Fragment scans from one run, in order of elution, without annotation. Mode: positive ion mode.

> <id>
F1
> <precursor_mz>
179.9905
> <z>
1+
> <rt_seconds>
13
  {179.990, 999}
  {156.975, 445}
  {84.960, 418}
  {159.037, 290}
  {162.064, 287}
  {174.985, 260}
  {134.012, 151}
  {137.069, 148}
  {56.965, 123}
  {162.008, 120}
  {110.071, 116}
  {155.974, 99}
  {75.913, 54}

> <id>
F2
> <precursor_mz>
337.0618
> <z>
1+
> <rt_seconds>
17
  {337.062, 999}
  {204.024, 297}
  {132.003, 183}
  {279.056, 176}
  {203.077, 148}
  {140.068, 99}
  {175.045, 98}
  {217.056, 70}
  {138.053, 69}
  {247.067, 63}
  {146.019, 63}
  {221.088, 61}
  {178.009, 60}
  {233.051, 56}

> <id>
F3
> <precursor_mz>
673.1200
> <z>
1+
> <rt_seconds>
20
  {337.062, 999}
  {315.079, 754}
  {381.025, 354}
  {204.024, 105}
  {199.991, 83}
  {279.057, 69}
  {338.064, 60}
  {203.076, 46}
  {233.051, 26}
  {316.082, 24}
  {673.118, 21}
  {221.088, 20}

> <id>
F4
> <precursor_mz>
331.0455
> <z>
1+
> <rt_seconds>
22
  {287.055, 999}
  {331.049, 712}
  {243.065, 709}
  {225.055, 637}
  {56.965, 415}
  {269.044, 380}
  {305.065, 339}
  {199.075, 234}
  {261.076, 156}
  {164.023, 114}
  {125.107, 102}
  {217.086, 101}
  {201.055, 89}
  {142.018, 83}

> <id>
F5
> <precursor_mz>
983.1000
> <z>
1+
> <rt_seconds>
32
  {160.060, 999}
  {293.098, 670}
  {132.066, 374}
  {460.558, 78}
  {203.981, 71}
  {952.945, 71}
  {175.984, 62}
  {292.925, 59}
  {71.067, 55}
  {68.012, 49}

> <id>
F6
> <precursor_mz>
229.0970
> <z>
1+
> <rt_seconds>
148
  {183.091, 999}
  {229.097, 984}
  {122.832, 95}

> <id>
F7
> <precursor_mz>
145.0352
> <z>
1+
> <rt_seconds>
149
  {122.019, 999}
  {84.960, 109}
  {97.008, 99}
  {121.966, 45}
  {102.970, 32}

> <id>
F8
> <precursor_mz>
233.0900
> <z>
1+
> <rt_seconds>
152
  {146.060, 999}
  {174.055, 717}
  {120.044, 106}
  {84.960, 37}
  {184.970, 35}
  {191.081, 34}
  {60.045, 32}
  {135.851, 31}
  {218.264, 30}
  {176.937, 27}

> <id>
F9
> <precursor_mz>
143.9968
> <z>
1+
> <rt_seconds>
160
  {84.960, 999}
  {122.019, 855}
  {120.024, 698}
  {102.970, 280}
  {97.008, 230}
  {120.981, 127}
  {102.948, 74}
  {121.966, 70}
  {78.997, 50}
  {134.012, 28}
  {125.964, 25}
  {83.930, 24}
  {119.950, 21}
  {84.938, 21}

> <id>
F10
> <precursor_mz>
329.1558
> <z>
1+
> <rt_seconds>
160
  {329.156, 999}
  {140.107, 408}
  {82.923, 58}

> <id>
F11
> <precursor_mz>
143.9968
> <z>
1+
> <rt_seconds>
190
  {122.019, 999}
  {84.960, 961}
  {120.024, 535}
  {102.970, 229}
  {97.008, 220}
  {120.981, 118}
  {121.966, 108}
  {88.076, 99}
  {102.948, 52}
  {78.997, 28}
  {102.013, 24}
  {120.965, 23}
  {60.958, 22}
  {62.930, 21}

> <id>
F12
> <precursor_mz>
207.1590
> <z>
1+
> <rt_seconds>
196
  {84.960, 999}
  {143.997, 207}
  {149.060, 73}
  {120.981, 71}
  {102.970, 68}
  {104.040, 53}
  {125.986, 48}
  {169.129, 48}
  {91.083, 46}
  {102.043, 44}
  {77.047, 42}

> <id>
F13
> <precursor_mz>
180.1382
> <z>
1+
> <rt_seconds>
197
  {180.138, 999}
  {56.965, 642}
  {116.972, 531}
  {116.002, 303}
  {97.991, 291}
  {134.012, 262}
  {155.975, 192}
  {139.988, 128}
  {156.972, 121}
  {138.957, 94}
  {72.937, 54}
  {90.948, 53}
  {148.961, 53}
  {137.964, 41}

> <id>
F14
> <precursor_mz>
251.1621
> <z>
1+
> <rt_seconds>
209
  {251.161, 999}
  {72.921, 68}
  {56.970, 51}

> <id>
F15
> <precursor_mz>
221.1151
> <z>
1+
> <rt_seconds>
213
  {221.115, 999}
  {156.970, 246}
  {178.122, 54}
  {175.109, 50}
  {173.906, 48}
  {150.048, 40}
  {86.040, 39}
  {61.055, 34}

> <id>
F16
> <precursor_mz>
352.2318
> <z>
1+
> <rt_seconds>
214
  {292.199, 999}
  {352.232, 796}
  {249.194, 372}
  {69.999, 75}
  {230.044, 72}
  {78.872, 59}
  {109.933, 58}

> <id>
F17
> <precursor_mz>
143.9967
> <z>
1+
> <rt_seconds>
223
  {122.019, 999}
  {84.960, 815}
  {120.024, 495}
  {97.008, 217}
  {102.970, 196}
  {121.966, 159}
  {120.981, 69}
  {102.948, 49}
  {78.997, 46}
  {79.018, 27}
  {120.965, 27}
  {60.958, 24}
  {56.965, 22}
  {119.951, 21}

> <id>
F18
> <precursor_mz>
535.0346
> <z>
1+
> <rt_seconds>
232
  {188.074, 999}
  {302.988, 759}
  {348.976, 381}
  {301.980, 250}
  {293.957, 164}
  {535.035, 129}
  {144.084, 116}
  {142.068, 107}
  {347.968, 101}
  {319.992, 60}
  {303.991, 49}
  {183.951, 48}
  {278.988, 46}
  {201.962, 44}

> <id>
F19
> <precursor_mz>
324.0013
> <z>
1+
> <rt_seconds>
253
  {264.988, 999}
  {324.001, 161}
  {198.953, 132}
  {281.988, 111}
  {158.959, 108}
  {212.969, 108}
  {238.003, 101}
  {196.999, 82}
  {83.992, 67}
  {66.074, 55}

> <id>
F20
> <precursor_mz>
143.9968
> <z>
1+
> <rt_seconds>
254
  {122.019, 999}
  {84.960, 814}
  {120.024, 491}
  {121.966, 297}
  {97.008, 240}
  {102.970, 225}
  {120.981, 105}
  {79.018, 76}
  {88.023, 72}
  {60.958, 30}
  {102.013, 25}
  {78.997, 24}
  {62.929, 23}
  {120.965, 22}

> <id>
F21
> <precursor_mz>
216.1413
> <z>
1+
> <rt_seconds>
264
  {151.938, 999}
  {216.141, 761}
  {133.927, 296}
  {92.053, 122}
  {92.900, 85}
  {176.146, 77}
  {175.014, 70}
  {162.103, 52}
  {60.911, 44}

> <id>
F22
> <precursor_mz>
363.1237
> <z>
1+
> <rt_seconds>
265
  {363.123, 999}
  {283.130, 203}
  {332.222, 89}
  {325.093, 66}
  {269.743, 58}
  {335.191, 56}
  {154.051, 47}

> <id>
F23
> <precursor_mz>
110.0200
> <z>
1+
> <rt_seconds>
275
  {87.004, 999}
  {96.009, 126}
  {72.937, 39}
  {67.055, 37}
  {77.999, 36}
  {86.007, 25}
  {90.948, 20}

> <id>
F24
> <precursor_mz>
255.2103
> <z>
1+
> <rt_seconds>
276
  {255.213, 999}
  {159.117, 259}
  {173.132, 251}
  {237.185, 101}
  {251.112, 82}
  {199.149, 81}
  {250.936, 76}
  {84.960, 72}
  {109.101, 69}
  {147.117, 69}
  {179.908, 69}
  {168.202, 69}
  {146.937, 68}
  {87.095, 67}

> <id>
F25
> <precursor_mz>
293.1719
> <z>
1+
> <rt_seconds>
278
  {160.060, 999}
  {132.065, 912}
  {293.171, 901}
  {101.060, 220}

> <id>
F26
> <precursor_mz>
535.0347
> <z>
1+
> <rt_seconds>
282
  {188.074, 999}
  {302.987, 820}
  {348.977, 525}
  {301.981, 241}
  {293.958, 212}
  {142.068, 97}
  {347.967, 93}
  {144.083, 68}
  {259.970, 66}
  {319.992, 62}
  {274.939, 54}
  {535.034, 53}
  {127.897, 49}
  {341.375, 44}

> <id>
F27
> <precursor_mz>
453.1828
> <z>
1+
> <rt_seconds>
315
  {371.130, 999}
  {343.138, 376}
  {305.097, 117}
  {171.117, 107}
  {372.131, 100}
  {307.112, 68}
  {298.163, 60}
  {329.978, 59}
  {324.106, 58}

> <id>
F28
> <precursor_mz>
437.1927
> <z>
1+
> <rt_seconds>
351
  {437.194, 999}
  {263.948, 269}
  {259.918, 113}
  {349.949, 100}
  {251.949, 77}
  {287.950, 70}
  {213.886, 69}
  {180.888, 58}
  {246.873, 55}
  {269.252, 50}

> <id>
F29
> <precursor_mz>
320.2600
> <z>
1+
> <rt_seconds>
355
  {320.257, 999}
  {274.851, 249}
  {89.060, 125}
  {221.218, 69}
  {238.903, 65}
  {256.842, 63}
  {316.211, 62}
  {155.156, 57}
  {77.957, 51}
  {88.057, 51}

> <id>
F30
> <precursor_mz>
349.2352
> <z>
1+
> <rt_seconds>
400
  {349.236, 999}
  {131.065, 79}
  {247.126, 76}
  {280.759, 73}
  {101.100, 67}

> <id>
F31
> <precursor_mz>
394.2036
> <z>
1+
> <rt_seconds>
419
  {371.188, 999}
  {353.176, 468}
  {351.161, 143}
  {372.190, 97}
  {354.180, 40}
  {333.144, 27}
  {72.937, 27}
  {96.065, 27}
  {181.856, 24}
  {293.730, 23}

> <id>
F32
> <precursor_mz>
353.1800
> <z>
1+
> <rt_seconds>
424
  {353.181, 999}
  {351.161, 476}
  {320.468, 169}
  {74.385, 155}
  {280.637, 144}
  {95.250, 119}
  {90.119, 119}

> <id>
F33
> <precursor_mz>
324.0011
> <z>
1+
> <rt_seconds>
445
  {264.988, 999}
  {239.009, 236}
  {198.954, 206}
  {158.959, 172}
  {238.000, 165}
  {324.003, 97}
  {212.970, 92}
  {181.951, 91}
  {107.058, 90}
  {282.996, 89}
  {196.998, 80}
  {251.980, 77}
  {281.989, 70}
  {105.042, 54}

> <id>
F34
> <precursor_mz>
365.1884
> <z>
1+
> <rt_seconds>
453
  {301.145, 999}
  {319.156, 869}
  {299.130, 280}
  {281.119, 261}
  {279.104, 136}
  {337.167, 92}
  {283.135, 81}
  {302.149, 75}
  {324.162, 59}
  {72.937, 58}
  {320.159, 55}
  {90.948, 46}
  {297.115, 45}
  {342.172, 34}

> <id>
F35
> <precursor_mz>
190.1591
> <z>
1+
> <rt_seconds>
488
  {190.159, 999}
  {149.024, 303}
  {167.996, 57}
  {148.086, 52}

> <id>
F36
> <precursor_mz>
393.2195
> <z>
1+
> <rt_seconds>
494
  {329.177, 999}
  {347.188, 497}
  {309.150, 270}
  {327.160, 196}
  {307.135, 161}
  {311.165, 157}
  {330.179, 100}
  {325.146, 53}
  {72.937, 49}
  {352.193, 24}

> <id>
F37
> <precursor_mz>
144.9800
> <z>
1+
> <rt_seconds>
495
  {121.966, 999}
  {62.929, 203}
  {103.955, 103}
  {144.982, 34}

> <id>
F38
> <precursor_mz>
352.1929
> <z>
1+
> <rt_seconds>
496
  {329.177, 999}
  {347.188, 460}
  {309.151, 321}
  {307.135, 284}
  {327.161, 277}
  {311.166, 190}
  {72.937, 84}
  {330.180, 71}
  {90.948, 37}
  {325.145, 37}
  {70.958, 35}
  {305.117, 27}
  {308.138, 22}
  {144.994, 22}

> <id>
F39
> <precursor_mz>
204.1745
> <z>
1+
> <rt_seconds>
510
  {113.964, 999}
  {131.974, 505}
  {204.175, 144}
  {154.990, 86}
  {72.937, 74}
  {90.948, 33}
  {112.967, 25}

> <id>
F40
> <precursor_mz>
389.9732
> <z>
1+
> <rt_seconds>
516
  {291.973, 999}
  {132.003, 808}
  {301.992, 574}
  {279.003, 534}
  {345.984, 526}
  {273.963, 407}
  {389.973, 346}
  {146.019, 328}
  {321.984, 320}
  {304.980, 207}
  {204.941, 122}
  {91.911, 112}
  {253.024, 101}
  {222.952, 99}

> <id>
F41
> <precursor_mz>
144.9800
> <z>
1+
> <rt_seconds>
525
  {121.966, 999}
  {62.929, 196}
  {103.956, 114}
  {144.982, 28}

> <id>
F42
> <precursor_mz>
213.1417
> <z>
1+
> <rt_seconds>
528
  {149.940, 999}
  {131.930, 353}
  {213.141, 304}
  {90.903, 123}
  {145.043, 108}
  {195.131, 72}
  {167.951, 70}
  {172.956, 55}
  {129.048, 52}
  {148.944, 47}
  {88.076, 45}

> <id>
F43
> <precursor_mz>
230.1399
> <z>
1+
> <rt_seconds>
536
  {230.140, 999}
  {148.087, 102}
  {201.179, 73}
  {92.985, 72}

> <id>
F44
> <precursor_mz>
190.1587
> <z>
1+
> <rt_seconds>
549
  {190.159, 999}
  {149.023, 217}
  {149.082, 41}
  {143.003, 38}
  {61.940, 31}

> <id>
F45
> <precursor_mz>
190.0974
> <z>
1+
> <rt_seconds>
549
  {190.096, 999}
  {149.024, 621}
  {148.087, 109}
  {144.113, 104}
  {50.968, 59}

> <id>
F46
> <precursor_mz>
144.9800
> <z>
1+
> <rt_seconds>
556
  {121.966, 999}
  {62.929, 197}
  {103.955, 102}
  {144.982, 33}

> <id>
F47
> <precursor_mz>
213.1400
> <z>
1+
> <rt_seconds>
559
  {149.940, 999}
  {213.141, 567}
  {131.930, 310}
  {145.043, 111}
  {90.903, 102}
  {167.951, 46}
  {129.048, 45}
  {195.132, 42}
  {172.956, 37}
  {147.969, 30}
  {138.004, 29}

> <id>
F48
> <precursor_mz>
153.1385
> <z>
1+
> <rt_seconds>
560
  {153.139, 999}
  {89.002, 101}
  {98.007, 58}
  {88.004, 26}
  {100.014, 24}
  {97.010, 22}
  {101.012, 15}
  {148.976, 14}
  {140.151, 13}
  {111.055, 12}

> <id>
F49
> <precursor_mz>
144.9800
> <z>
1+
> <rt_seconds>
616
  {121.966, 999}
  {62.929, 205}
  {103.955, 115}
  {144.982, 28}

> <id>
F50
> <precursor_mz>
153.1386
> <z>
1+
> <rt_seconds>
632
  {153.139, 999}
  {98.007, 245}
  {89.002, 75}
  {101.010, 54}
  {114.089, 49}
  {104.136, 45}
  {76.035, 43}

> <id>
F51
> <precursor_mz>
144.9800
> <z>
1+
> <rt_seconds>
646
  {121.966, 999}
  {62.929, 196}
  {103.956, 108}
  {144.982, 43}
  {122.969, 21}

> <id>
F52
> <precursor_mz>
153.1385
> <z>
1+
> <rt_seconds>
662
  {153.139, 999}
  {89.002, 116}
  {98.007, 59}
  {100.014, 33}
  {117.959, 26}
  {135.874, 23}
  {59.893, 18}

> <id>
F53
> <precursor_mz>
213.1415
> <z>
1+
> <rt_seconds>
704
  {213.142, 999}
  {145.043, 439}
  {149.940, 330}
  {195.131, 252}
  {129.048, 232}
  {197.110, 120}
  {131.930, 95}
  {179.100, 71}
  {131.027, 38}
  {196.134, 23}
  {147.022, 21}
  {86.096, 18}
  {117.134, 17}
  {67.097, 15}

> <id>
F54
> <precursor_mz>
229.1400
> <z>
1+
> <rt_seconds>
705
  {211.126, 999}
  {229.137, 191}
  {212.128, 77}
  {153.139, 61}
  {148.087, 24}

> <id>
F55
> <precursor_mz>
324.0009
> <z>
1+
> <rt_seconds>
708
  {264.988, 999}
  {324.001, 249}
  {198.954, 186}
  {196.998, 182}
  {212.970, 177}
  {239.009, 144}
  {238.000, 129}
  {282.998, 119}
  {158.959, 118}
  {181.951, 108}
  {107.058, 99}
  {281.991, 81}
  {251.980, 79}
  {280.010, 69}

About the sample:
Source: Rattus norvegicus
MS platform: Q Exactive
Preparation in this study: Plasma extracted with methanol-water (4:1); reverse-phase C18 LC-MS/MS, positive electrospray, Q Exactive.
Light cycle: normal light-dark
Material: blood plasma
Method: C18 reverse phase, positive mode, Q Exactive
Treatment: prebiotic diet
Time: day 60
Latitude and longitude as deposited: 40.10 N, 102.50 W
Strain: Sprague-Dawley
Extract: methanol-water (4:1)
Study: ONR Primary - Rat - plasma
